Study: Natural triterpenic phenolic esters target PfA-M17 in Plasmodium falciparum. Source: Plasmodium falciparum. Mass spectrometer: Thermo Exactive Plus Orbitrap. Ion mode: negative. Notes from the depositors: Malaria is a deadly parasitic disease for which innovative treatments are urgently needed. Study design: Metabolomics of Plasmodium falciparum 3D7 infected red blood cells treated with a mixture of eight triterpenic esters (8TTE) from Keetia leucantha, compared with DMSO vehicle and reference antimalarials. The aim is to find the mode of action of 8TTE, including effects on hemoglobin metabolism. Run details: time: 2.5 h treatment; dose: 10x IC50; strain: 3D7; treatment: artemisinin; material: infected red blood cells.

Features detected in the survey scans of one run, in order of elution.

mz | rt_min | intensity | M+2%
328.249 | 19.72 | 1.8e6 | -
285.218 | 19.72 | 1.5e6 | -
313.250 | 19.72 | 1.1e6 | -
627.532 | 19.72 | 1.0e6 | -
306.208 | 19.72 | 9.8e5 | -
362.283 | 19.72 | 9.5e5 | -
640.564 | 19.72 | 9.0e5 | -
403.274 | 19.72 | 7.8e5 | -
951.257 | 19.72 | 6.3e5 | -
577.496 | 19.72 | 5.7e5 | -
396.239 | 19.72 | 5.4e5 | -
357.248 | 19.72 | 5.2e5 | -
339.229 | 19.73 | 2.6e6 | -
349.227 | 19.73 | 1.4e6 | -
375.250 | 19.73 | 9.0e5 | -
475.125 | 19.73 | 6.9e5 | -
286.166 | 19.73 | 6.8e5 | -
451.282 | 19.73 | 6.6e5 | -
578.527 | 19.73 | 6.1e5 | -
343.225 | 19.73 | 5.9e5 | -
610.553 | 19.73 | 5.3e5 | -
694.575 | 19.73 | 5.2e5 | -
329.209 | 19.73 | 5.1e5 | -
321.195 | 19.73 | 5.1e5 | -
581.527 | 19.73 | 5.1e5 | -
705.652 | 19.73 | 4.7e5 | -
311.234 | 19.74 | 4.3e6 | -
480.345 | 19.74 | 1.1e6 | -
342.210 | 19.74 | 7.8e5 | -
338.271 | 19.74 | 5.1e5 | -
314.234 | 19.75 | 2.2e6 | -
346.260 | 19.75 | 5.8e5 | -
608.538 | 19.76 | 1.9e6 | -
562.423 | 19.76 | 6.2e5 | -
319.216 | 19.76 | 4.7e5 | -
371.255 | 19.77 | 2.6e6 | -
373.235 | 19.77 | 1.8e6 | -
550.423 | 19.77 | 5.5e5 | -
317.200 | 19.78 | 2.5e6 | 35
421.271 | 19.78 | 1.5e6 | -
